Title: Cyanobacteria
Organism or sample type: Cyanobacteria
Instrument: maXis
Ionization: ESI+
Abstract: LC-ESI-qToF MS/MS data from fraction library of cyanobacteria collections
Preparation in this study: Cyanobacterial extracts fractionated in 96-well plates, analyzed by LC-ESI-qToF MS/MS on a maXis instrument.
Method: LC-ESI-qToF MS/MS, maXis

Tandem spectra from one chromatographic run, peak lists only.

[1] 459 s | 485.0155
mz,intensity
105.0756,40
172.1228,36
175.1538,36
209.0223,52
223.0617,100
281.0470,53
283.0443,51
291.1244,40
297.0893,44
299.0796,63
302.0529,47
318.1622,36
418.2238,35
470.3428,35
483.1694,54
483.2806,40
483.2969,36
483.3417,35

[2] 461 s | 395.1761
mz,intensity
143.0794,15
187.1529,14
189.0933,19
194.0949,14
267.1652,24
285.1704,18
286.1717,24
317.2056,20
317.2364,20
344.7357,14
353.1677,65
354.1707,21
354.2435,16
355.2131,15
356.2556,100
357.2595,19
373.8741,13
393.2132,47

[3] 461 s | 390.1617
mz,intensity
91.0528,61
148.9046,51
149.0206,100
170.0979,49
181.1183,46
201.1605,72
209.7738,59
242.1463,68
245.1560,67
245.2245,52
269.2393,70
275.3398,50
279.1366,54
289.2160,49
333.2616,48
353.1664,88
387.2477,60
388.2682,54

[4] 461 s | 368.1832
mz,intensity
105.0667,38
130.0974,19
157.1049,21
169.0457,19
230.1173,32
268.2151,19
285.2166,36
299.2090,20
308.2563,26
309.2114,41
325.2111,100
327.2205,24
329.2433,25
332.2743,19
336.2344,26
343.2242,24
365.2255,21
365.2624,25

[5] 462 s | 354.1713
mz,intensity
105.0696,13
131.0828,16
133.0960,16
177.1572,13
187.1466,30
189.0135,21
211.1453,18
215.1416,36
233.1543,100
233.1874,23
234.1566,35
271.0916,51
281.2220,12
293.1960,16
309.2164,17
311.2344,12
336.2336,36
354.1743,57

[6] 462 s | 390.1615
mz,intensity
133.0946,40
149.0198,100
155.0791,50
179.1077,40
190.0168,46
192.0961,43
238.1075,41
269.2299,42
307.1364,39
313.1738,43
320.2280,39
329.2062,38
329.2559,43
347.1974,46
349.2620,55
351.7019,40
354.2440,53
371.2361,48

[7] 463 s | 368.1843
mz,intensity
98.9625,48
105.0716,45
145.0967,43
159.1193,43
185.1279,67
200.1096,53
215.8143,49
280.1619,44
294.2170,44
308.2419,76
320.2209,43
325.2095,64
326.2416,42
327.2322,72
329.2415,100
336.2323,78
337.2320,71
365.2577,83

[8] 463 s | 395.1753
mz,intensity
168.0049,9
176.0109,8
185.1333,10
239.1033,8
266.2021,8
267.1799,8
295.2473,8
298.9135,8
317.2119,14
336.3168,8
356.2537,100
357.2541,18
361.0761,8
373.2362,7
374.2607,10
377.2835,8
392.3064,8
393.2104,14

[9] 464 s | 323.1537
mz,intensity
121.1021,60
148.1191,56
149.0199,100
165.0162,45
177.0550,47
199.1284,52
208.9391,47
213.1537,75
233.1867,46
234.1585,48
235.1629,47
247.2076,46
261.1262,52
275.9216,48
278.2368,59
281.2020,47
284.2131,56
321.2583,95

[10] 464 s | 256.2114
mz,intensity
130.0612,79
130.1157,63
157.1026,81
159.1143,75
160.0821,70
161.1311,66
164.0514,100
178.0388,85
179.9689,82
180.0971,87
181.1025,76
197.0979,64
197.2208,67
215.1805,72
235.1446,81
236.9513,70
241.2001,70
248.1658,69

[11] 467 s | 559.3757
mz,intensity
149.1314,37
175.1501,37
187.1460,37
189.1590,37
199.1442,43
243.2068,33
255.2121,86
257.2278,71
271.2389,100
272.2449,36
273.2184,89
274.2227,43
285.2584,74
286.2647,35
313.2864,40
353.3153,50
541.4755,44
542.4685,39

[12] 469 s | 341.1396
mz,intensity
96.0507,34
121.8707,33
125.0945,49
197.1370,35
208.8615,33
215.0696,43
227.1373,35
277.2155,35
281.1386,32
281.1854,45
290.2630,38
295.1687,30
301.1402,100
303.1946,63
306.2792,30
309.2148,32
339.1915,34
339.2411,50

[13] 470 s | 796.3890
mz,intensity
202.0826,4
287.1975,6
371.2541,18
448.2802,100
449.2827,32
450.2877,6

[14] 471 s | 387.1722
mz,intensity
133.1039,8
191.1065,11
217.1190,28
218.1228,10
258.1563,63
259.1595,11
260.1487,9
275.1600,18
287.1585,10
299.1598,100
300.1662,11
302.1807,10
309.2066,9
349.0765,12
369.2329,19
370.2412,9
385.0440,16
385.2321,24

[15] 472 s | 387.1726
mz,intensity
135.0777,11
181.0839,14
217.1204,37
218.1222,20
258.1589,88
259.1643,15
275.1566,15
299.1610,100
300.1651,17
342.1549,12
343.1880,11
344.1884,17
349.0659,18
369.2377,21
371.2371,11
385.0420,25
385.2342,19
385.2604,15

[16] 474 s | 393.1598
mz,intensity
99.0816,40
145.1031,63
149.0230,92
150.0243,66
168.9378,45
174.1374,44
191.1051,43
214.1025,47
271.2358,45
288.0172,41
347.2561,95
348.2643,62
353.1785,81
355.2324,50
356.2569,88
362.1610,41
365.3079,73
391.2160,100

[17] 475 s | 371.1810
mz,intensity
155.0838,7
157.1018,10
165.1292,5
167.0834,7
175.1483,7
205.1604,5
211.1459,8
220.0154,5
235.1444,6
309.2158,7
327.2305,10
331.2249,30
355.0703,13
356.0674,7
368.2516,6
369.1622,7
369.2398,100
369.3474,6

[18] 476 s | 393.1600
mz,intensity
95.0861,24
117.0627,21
133.0216,22
163.1078,21
169.1008,22
197.0957,21
201.1537,20
286.2135,22
305.2477,46
347.2564,56
347.2986,21
348.2617,27
352.1596,27
353.1730,28
356.2522,100
360.2249,21
390.2670,29
391.2884,27

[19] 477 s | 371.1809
mz,intensity
103.0582,7
105.0709,7
137.1005,7
143.0918,7
175.1437,7
185.1351,7
209.1329,7
213.1657,8
219.0969,12
243.2228,8
301.1440,10
309.2224,8
331.2209,20
331.2579,9
368.4165,7
369.1721,7
369.2388,100
371.1771,12

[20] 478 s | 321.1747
mz,intensity
143.0869,64
149.0246,46
150.0251,26
157.1003,28
177.0531,100
178.0549,28
201.1596,33
203.9334,27
262.1209,32
277.2113,40
285.0928,33
287.1987,32
303.1810,29
303.2433,26
304.2421,40
319.0542,29
319.2217,61
319.2675,34

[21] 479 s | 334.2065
mz,intensity
125.0478,35
126.0579,49
140.0679,33
140.0917,31
147.1159,31
149.0239,35
161.1337,33
173.1453,35
196.1325,100
198.1470,31
199.1622,31
210.1472,44
221.1674,31
236.9668,39
265.9523,34
286.2228,41
331.2204,61
332.2220,71

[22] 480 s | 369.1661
mz,intensity
117.0647,41
185.0931,40
212.1531,41
239.1531,41
257.9692,42
262.9467,39
264.1322,44
271.1275,43
307.8629,40
309.2213,83
313.2313,41
327.2271,100
329.2394,85
331.2201,87
350.2801,44
351.2603,53
359.2056,43
367.2242,89

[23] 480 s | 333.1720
mz,intensity
107.0802,20
113.0226,20
120.0982,24
121.0618,21
149.0200,39
159.0845,21
163.1441,20
196.1330,100
202.1305,20
233.1477,21
259.1819,23
276.1669,23
285.2267,20
289.0885,22
313.2668,21
331.1050,22
331.2227,77
331.2609,52

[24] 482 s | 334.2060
mz,intensity
119.0843,12
126.0522,18
127.0618,14
133.0836,10
151.0741,13
173.1274,11
180.1377,12
188.1486,12
196.1323,100
197.1309,13
198.1467,17
203.1504,12
236.9276,11
242.2713,12
264.1898,13
286.2235,16
317.2556,12
331.2466,13

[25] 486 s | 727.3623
mz,intensity
345.2364,14
405.2584,100
406.2608,22
408.2739,4
685.4290,4

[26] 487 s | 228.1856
mz,intensity
112.9655,34
126.9555,34
128.9475,43
133.1018,37
138.1347,34
145.1019,34
145.9277,52
147.1283,43
163.9380,36
171.0911,68
185.1067,37
186.9548,97
189.1652,35
190.1215,34
190.1682,34
196.8107,36
210.2200,100
219.9769,34

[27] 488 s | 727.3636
mz,intensity
124.0864,7
133.0651,7
241.9770,6
345.2386,33
346.2449,8
354.8781,10
373.0987,7
387.2750,7
387.3220,7
405.2601,100
406.2640,32
406.3391,7
433.2908,8
616.2544,7
685.4293,22
686.4425,11
687.4390,8
718.4141,7

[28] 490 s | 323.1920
mz,intensity
125.0922,6
147.1149,8
151.1113,10
153.0875,8
161.1320,6
165.1219,6
173.1285,6
179.1456,5
203.1809,7
208.1432,5
231.2085,13
234.1537,5
259.2073,11
277.2143,100
278.2185,27
305.2486,5
321.1437,5
321.2374,33

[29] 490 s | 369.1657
mz,intensity
135.0807,55
149.1338,65
181.1293,47
189.0087,45
189.1319,57
193.1206,55
197.1314,57
227.1312,57
261.1776,47
275.1817,53
290.2189,55
296.2704,52
301.1349,81
307.8586,58
323.2545,54
327.2221,73
328.2393,55
367.1880,100

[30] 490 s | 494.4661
mz,intensity
145.0931,54
157.1101,59
171.9846,55
173.0770,54
173.1320,48
203.1015,59
211.0990,48
225.1623,57
226.9513,72
242.2829,100
271.2022,48
288.9171,52
311.1965,55
318.2370,61
433.2296,53
435.2406,51
448.3183,48
492.8123,62

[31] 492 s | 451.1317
mz,intensity
110.0635,42
163.1505,34
278.2103,41
309.1833,39
319.3278,41
345.0873,34
345.2019,39
358.2212,36
389.2109,58
390.2204,50
393.1977,33
415.3198,42
435.3154,38
435.3736,37
448.2847,100
449.2162,43
449.2826,38
449.3428,38

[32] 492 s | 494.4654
mz,intensity
158.0969,54
187.1123,65
189.1319,52
189.1647,57
197.0700,64
215.0638,61
215.1017,54
242.2844,63
255.7746,55
277.1427,62
283.1206,54
288.9277,100
314.1434,63
352.1873,60
371.2246,63
389.0617,61
478.3302,54
492.3504,62

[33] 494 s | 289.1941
mz,intensity
109.1010,17
121.0987,11
131.0824,11
135.1146,13
147.1164,16
149.1307,29
161.1302,16
163.1473,13
173.1304,13
175.1464,27
177.1620,33
189.1614,17
201.1635,15
215.1788,13
269.2243,26
271.2412,100
272.2433,12
287.2364,37

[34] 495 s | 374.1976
mz,intensity
107.0801,73
109.0992,78
165.0216,92
167.1062,73
193.1319,85
219.2159,97
227.1765,75
235.1663,72
251.0805,83
256.2206,100
263.2498,100
277.1828,73
281.1357,87
313.2557,85
317.1629,88
327.2260,77
331.2532,73
369.2074,85

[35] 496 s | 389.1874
mz,intensity
99.0477,61
106.9092,66
149.0221,100
174.1390,64
208.0744,82
251.1717,87
260.1688,66
263.0591,64
275.1654,64
279.0906,69
301.1678,82
317.1661,62
331.1769,60
344.2267,64
345.1798,62
347.2643,62
373.2748,78
387.2521,99

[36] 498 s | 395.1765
mz,intensity
110.1430,46
151.0299,43
167.1452,54
217.2260,50
262.1889,53
269.1945,100
330.2437,59
334.1777,48
347.2536,59
351.2334,49
353.1797,61
355.2228,47
357.1981,52
377.2340,46
379.3011,69
380.2971,53
392.2036,44
393.2061,94

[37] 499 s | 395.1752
mz,intensity
122.0864,41
142.0845,28
151.1597,32
157.1006,31
161.1290,32
181.1164,32
265.1747,36
275.1891,29
293.2479,28
295.2481,29
329.2489,34
333.2303,28
350.2677,30
357.2033,38
362.2026,29
379.3396,33
392.3017,33
393.2106,100

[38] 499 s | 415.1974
mz,intensity
120.0894,42
138.0996,42
189.1242,42
263.1243,43
273.0290,100
274.0288,75
290.2163,58
292.0905,51
301.2134,44
347.2503,42
349.2701,48
357.2361,45
374.2072,54
381.1788,41
391.2223,47
412.2729,40
413.2656,80
413.3266,54

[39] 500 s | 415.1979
mz,intensity
120.0915,33
125.1324,23
153.1229,24
161.1287,25
270.9142,24
273.0298,36
335.2742,28
347.2496,24
349.2611,45
353.2435,44
370.2058,26
372.2876,38
376.7120,25
397.3082,39
406.2542,34
413.1797,56
413.2107,32
413.2644,100

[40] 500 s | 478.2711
mz,intensity
135.1117,12
171.1169,6
189.1621,6
346.2381,6
348.2355,9
349.2301,10
368.1413,7
405.3273,7
406.3384,6
417.3013,11
432.3254,100
433.3266,48
434.3370,10
438.8059,6
457.3291,6
470.1797,6
476.2503,6
476.5175,6

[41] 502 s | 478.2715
mz,intensity
432.3250,100
433.3265,34
434.3378,8

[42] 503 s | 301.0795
mz,intensity
95.0841,55
139.1467,45
148.0855,48
151.1449,40
159.1221,39
162.0952,41
207.2088,44
217.1967,48
237.1509,42
237.2115,43
244.2231,46
259.1602,46
267.1742,39
281.1425,41
283.2035,56
285.2217,40
299.1539,100
299.1937,58

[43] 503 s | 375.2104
mz,intensity
119.0855,43
135.1273,76
139.1115,49
175.1411,49
192.1902,46
197.0970,60
211.0503,44
226.0773,44
228.1554,69
228.9225,49
239.1776,48
253.1659,48
291.1660,45
318.8947,46
373.1678,46
373.2333,71
373.2726,100
373.3215,54

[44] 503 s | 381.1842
mz,intensity
99.0775,82
174.9042,92
198.0408,60
206.0932,61
224.0177,74
227.1737,56
238.1356,58
249.0636,82
273.2744,76
293.1795,71
335.2127,71
338.2469,94
346.1274,65
355.1854,66
373.7407,69
379.1611,63
379.2076,100
379.2665,48

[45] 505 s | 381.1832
mz,intensity
131.0846,54
155.0297,53
185.1417,48
211.1485,51
223.1042,56
226.1640,66
245.0134,51
249.0227,56
255.1770,57
256.2143,54
294.0079,49
301.1385,93
336.9269,49
339.2350,73
345.2431,51
364.2956,53
379.2235,54
379.2523,100

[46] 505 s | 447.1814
mz,intensity
105.0697,15
110.0344,15
125.0168,14
133.0994,15
137.0585,17
156.0571,17
175.1121,15
205.0974,18
225.1865,16
227.1975,15
253.1278,18
267.1547,87
268.1740,15
345.2001,100
346.2066,24
356.7281,16
365.2761,20
445.2865,23

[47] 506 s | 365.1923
mz,intensity
148.0850,6
149.0920,16
165.0844,6
175.1069,6
193.1185,17
222.1562,26
237.1459,10
239.1653,9
251.1600,12
252.1727,7
262.1611,6
263.1602,100
264.1635,14
327.2257,16
347.2534,22
348.2549,7
363.1570,6
363.2863,8

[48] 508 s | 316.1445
mz,intensity
109.0638,38
117.0667,38
121.0988,45
123.1151,42
159.1144,62
169.0978,38
176.1510,38
191.1818,72
201.1617,70
206.1073,37
227.0625,39
232.1163,62
237.1630,38
247.1681,100
258.2790,42
277.0568,46
291.7059,42
297.1459,42

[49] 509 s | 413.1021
mz,intensity
125.0944,20
204.1036,20
236.2135,14
273.0267,96
274.0305,14
287.1556,15
339.2246,25
347.2541,43
351.2225,32
353.2401,100
354.2523,23
355.2243,13
357.1999,38
370.2684,45
371.1590,13
371.2696,16
410.2380,15
411.2495,55

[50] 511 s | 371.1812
mz,intensity
157.0954,12
160.0798,14
172.0892,12
177.1057,12
177.1640,12
184.8900,12
218.0537,11
221.1883,11
237.1784,13
289.1796,13
301.1716,18
335.2817,13
341.1991,11
355.3615,11
356.2548,11
369.1692,11
369.2386,100
369.3604,12

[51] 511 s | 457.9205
mz,intensity
133.1017,20
157.1029,24
168.0825,20
224.0771,21
251.0868,24
253.1531,20
337.1425,24
340.1634,20
375.1844,20
414.1846,62
414.2667,21
415.1892,40
438.0323,20
439.0291,22
455.2042,21
455.3116,26
456.0126,100
456.2816,21

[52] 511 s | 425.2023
mz,intensity
129.0694,65
133.1017,70
149.0192,100
171.1092,67
177.1243,61
220.1213,56
288.9215,98
304.9230,60
315.1152,72
348.2607,65
357.2015,73
373.2790,67
383.2477,72
385.2684,65
387.0302,56
422.2141,68
423.2727,89
423.3067,79

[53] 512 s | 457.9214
mz,intensity
137.1309,5
151.1107,6
154.0800,5
198.1193,5
208.1312,5
222.1424,5
231.1801,5
270.1095,5
306.1963,6
390.2567,5
414.1844,11
433.1810,6
438.0237,10
455.2737,13
455.3144,5
456.0129,100
456.2709,6
456.3103,5

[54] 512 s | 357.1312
mz,intensity
97.0520,16
131.0847,17
145.1026,14
159.0820,14
169.1964,17
169.7948,16
173.0906,14
189.1597,15
190.1105,15
190.1380,20
199.0475,17
239.1777,17
241.1142,14
267.2654,14
315.2560,15
335.0963,15
337.2086,14
355.2260,100

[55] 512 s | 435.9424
mz,intensity
94.0666,21
108.0957,26
122.1106,22
151.1132,22
187.0692,21
196.8570,33
198.8579,44
258.1483,23
322.8799,21
371.2569,22
376.0080,25
387.2358,22
402.0053,28
404.0041,51
405.9988,57
433.2857,23
434.0295,100
434.2884,39

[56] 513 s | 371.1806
mz,intensity
93.0692,65
133.1018,59
143.0871,64
157.0956,52
161.0911,51
202.0966,49
213.1252,58
214.0412,49
220.9282,49
241.1173,53
283.2719,57
287.1971,62
309.0931,49
311.2237,52
330.2620,63
346.3164,58
347.1946,54
369.2405,100

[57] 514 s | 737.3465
mz,intensity
165.0904,9
255.2085,9
301.1393,10
345.2398,11
347.2528,100
348.2567,45
367.2292,8
369.2320,8
395.2609,8
401.2403,8
411.2640,8
413.2611,14
414.2667,9
415.2753,10
419.2786,12
420.2819,11
719.4874,8
735.4857,20

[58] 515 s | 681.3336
mz,intensity
141.0352,8
151.0687,9
151.1249,8
169.0639,9
205.0742,8
213.0403,8
228.1158,9
325.1951,9
335.0224,8
347.2552,100
348.2517,29
350.2553,10
359.2520,18
360.2622,8
399.2129,10
635.3315,8
678.9583,9
679.4271,12

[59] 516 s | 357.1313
mz,intensity
109.1012,33
132.9892,37
147.0355,41
171.1389,52
189.1485,31
201.1638,35
219.0979,34
223.1575,33
242.1005,34
245.0794,100
259.1783,41
267.2715,33
269.8737,36
273.1130,35
278.2205,42
293.7314,34
352.1875,32
355.2408,53

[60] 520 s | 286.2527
mz,intensity
105.0655,64
119.0904,76
150.0872,52
161.1311,63
163.1479,55
165.1236,45
171.1089,48
181.1721,57
189.1620,60
201.1721,100
206.1557,53
227.1732,58
245.1938,70
268.2122,62
271.2430,76
273.1522,60
284.1427,49
284.3244,70

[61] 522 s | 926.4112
mz,intensity
136.0841,50
158.0995,57
159.1197,51
160.0747,49
226.9457,58
229.1175,54
257.1472,63
295.1270,76
323.1583,49
352.9385,50
363.1870,69
397.1892,74
453.3337,53
495.2962,64
513.3147,66
657.3321,50
717.4161,60
922.0117,100

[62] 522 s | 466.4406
mz,intensity
131.0858,53
142.0703,45
163.0823,49
166.0869,49
201.0965,43
227.1079,43
236.1471,46
240.1081,44
263.1437,55
282.0443,46
289.0718,43
347.2249,47
357.0820,49
399.2762,84
431.2121,48
454.2332,48
463.2656,46
464.2944,100

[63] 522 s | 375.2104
mz,intensity
109.0599,29
132.0937,41
149.0923,28
156.1419,33
193.1156,29
197.1543,34
221.2330,34
231.1442,37
246.1676,35
251.1471,31
253.1060,35
304.2705,43
308.8974,41
317.1173,28
342.2111,32
347.6843,35
373.2668,100
373.4103,29

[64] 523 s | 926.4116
mz,intensity
133.1042,48
151.0814,39
177.1345,37
185.1312,38
189.0922,43
217.1177,92
278.1514,37
295.1314,100
299.1484,36
327.1967,46
329.1785,95
363.1954,43
365.2157,37
366.2660,37
379.2390,42
705.4389,44
922.0113,39
923.5165,40

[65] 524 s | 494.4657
mz,intensity
103.0562,56
161.1012,67
161.9763,53
219.0659,55
225.0942,54
226.9471,66
242.2796,100
261.2910,57
270.3114,53
273.2154,54
288.9209,56
315.8358,60
407.2141,69
429.2227,54
471.2728,54
477.3311,56
485.7802,56
490.3564,56

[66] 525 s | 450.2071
mz,intensity
133.0972,71
135.1158,44
156.0771,68
202.0849,100
204.1810,38
283.1681,38
289.2219,53
301.0545,39
320.2679,41
345.2212,39
348.2001,38
353.1746,38
412.2971,38
413.1880,37
416.7819,37
433.2969,38
447.1910,57
447.3125,50

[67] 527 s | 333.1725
mz,intensity
97.0989,60
145.1077,64
149.0270,76
153.0221,73
159.1120,51
167.0291,100
201.1617,56
211.1427,55
217.1966,51
243.1173,69
243.2104,58
259.2426,47
281.1725,54
313.2135,54
331.2719,60

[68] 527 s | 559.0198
mz,intensity
151.0739,44
187.9955,42
209.0258,74
212.1298,49
216.0486,44
223.0550,60
224.9418,42
266.9985,42
284.0492,64
297.0798,44
301.0589,78
328.0272,51
371.0996,43
372.1013,78
373.1026,100
407.2659,48
542.2812,46
544.6470,51

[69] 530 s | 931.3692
mz,intensity
229.1182,46
243.1364,36
247.1343,35
273.1445,34
295.1302,39
296.1315,39
297.1786,34
323.1940,34
327.1920,49
329.1711,73
363.1881,50
395.1809,38
409.2314,40
409.2703,42
479.2646,35
927.5184,82
928.5292,72
929.5367,100

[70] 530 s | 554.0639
mz,intensity
207.0295,12
223.0617,50
224.0645,17
225.0416,13
266.9993,17
281.0503,23
285.0055,13
287.0044,6
297.0806,25
299.0612,16
301.2094,16
355.0661,25
356.0677,13
371.0992,100
372.1012,25
373.0975,28
453.3075,7
551.3507,6

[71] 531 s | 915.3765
mz,intensity
229.1182,97
295.1288,74
297.1796,57
313.1714,65
315.1530,53
329.1729,78
363.1900,64
379.1853,67
383.2141,49
395.1807,59
445.2201,49
463.2442,58
515.3147,49
531.3033,57
613.3464,57
882.5585,47
912.5369,55
913.5421,100

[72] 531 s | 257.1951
mz,intensity
95.0875,46
107.0841,41
115.0858,46
115.9648,38
131.1027,39
133.0855,49
135.1138,100
149.1297,64
171.1324,41
173.1531,54
177.1638,67
187.1696,41
189.1265,43
201.1857,41
203.1413,46
233.2050,39
237.1781,44
239.1465,50

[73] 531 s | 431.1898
mz,intensity
133.0970,42
133.8970,39
147.0411,44
151.1129,41
165.1288,51
179.1078,47
187.1069,43
211.0933,48
212.0745,38
217.1201,46
226.9498,60
292.9883,41
295.1961,39
316.1499,40
346.2136,100
416.1923,42
416.2572,38
429.2932,100

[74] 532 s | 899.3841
mz,intensity
213.0957,47
229.1219,58
231.1373,47
308.1766,41
379.2016,40
417.2402,41
446.2373,43
461.2275,53
463.2417,45
515.3167,70
531.3024,53
545.3245,41
697.4042,62
699.4144,47
702.4596,43
895.5311,45
896.5163,73
897.5509,100
